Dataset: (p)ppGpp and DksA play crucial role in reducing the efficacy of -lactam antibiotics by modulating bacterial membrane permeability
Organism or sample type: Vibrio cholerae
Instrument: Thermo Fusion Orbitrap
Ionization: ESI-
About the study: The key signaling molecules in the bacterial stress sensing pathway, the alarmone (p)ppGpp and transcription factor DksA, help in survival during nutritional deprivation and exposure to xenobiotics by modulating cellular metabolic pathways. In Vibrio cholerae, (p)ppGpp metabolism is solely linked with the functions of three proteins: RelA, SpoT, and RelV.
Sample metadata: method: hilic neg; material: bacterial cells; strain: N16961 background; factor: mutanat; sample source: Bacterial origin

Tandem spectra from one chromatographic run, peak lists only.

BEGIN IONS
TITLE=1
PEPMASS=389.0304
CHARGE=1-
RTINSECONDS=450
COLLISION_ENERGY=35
59.0135 824
60.0169 67
61.0178 93
99.0059 21
127.0009 134
141.0165 999
142.0198 172
143.0206 263
223.0196 31
END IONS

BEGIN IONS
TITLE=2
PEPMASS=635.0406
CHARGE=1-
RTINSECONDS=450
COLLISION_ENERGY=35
59.0135 259
127.0009 83
141.0165 999
142.0199 112
143.0206 97
223.0197 116
246.9809 505
291.0070 43
305.0228 135
306.0261 36
307.0273 58
328.9839 372
387.0262 30
410.9870 219
END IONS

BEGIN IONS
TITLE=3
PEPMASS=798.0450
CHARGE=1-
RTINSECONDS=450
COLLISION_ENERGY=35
59.0135 194
141.0165 999
142.0199 135
223.0196 164
224.0228 33
305.0227 290
306.0260 110
387.0258 193
388.0292 101
469.0289 47
470.0324 28
END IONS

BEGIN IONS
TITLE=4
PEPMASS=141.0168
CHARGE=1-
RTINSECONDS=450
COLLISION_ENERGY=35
59.0135 999
END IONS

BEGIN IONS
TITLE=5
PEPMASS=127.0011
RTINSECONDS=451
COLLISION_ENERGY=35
59.0135 999
END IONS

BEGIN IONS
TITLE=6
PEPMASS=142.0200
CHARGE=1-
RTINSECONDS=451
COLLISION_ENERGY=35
59.0135 999
60.0169 203
END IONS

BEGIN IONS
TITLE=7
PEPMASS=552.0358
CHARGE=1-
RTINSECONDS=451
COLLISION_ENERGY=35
59.0135 264
60.0169 26
127.0009 33
141.0165 999
142.0198 217
223.0196 137
224.0231 56
246.9808 90
305.0226 114
306.0260 82
328.9839 69
410.9865 28
END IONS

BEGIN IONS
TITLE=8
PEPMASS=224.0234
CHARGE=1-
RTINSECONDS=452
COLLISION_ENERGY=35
59.0135 999
60.0169 330
141.0165 107
142.0199 123
END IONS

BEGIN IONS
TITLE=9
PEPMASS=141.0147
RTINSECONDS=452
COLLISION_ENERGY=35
59.0135 999
END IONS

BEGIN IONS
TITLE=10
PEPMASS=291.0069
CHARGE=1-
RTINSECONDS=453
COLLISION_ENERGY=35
59.0135 999
127.0008 798
141.0165 364
END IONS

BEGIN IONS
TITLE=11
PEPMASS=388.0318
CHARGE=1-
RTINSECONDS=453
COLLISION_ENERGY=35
59.0135 685
60.0168 91
127.0010 71
141.0165 999
142.0199 307
223.0194 31
END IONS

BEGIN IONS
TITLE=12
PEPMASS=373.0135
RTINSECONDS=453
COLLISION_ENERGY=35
59.0135 632
127.0008 999
141.0164 814
209.0042 58
END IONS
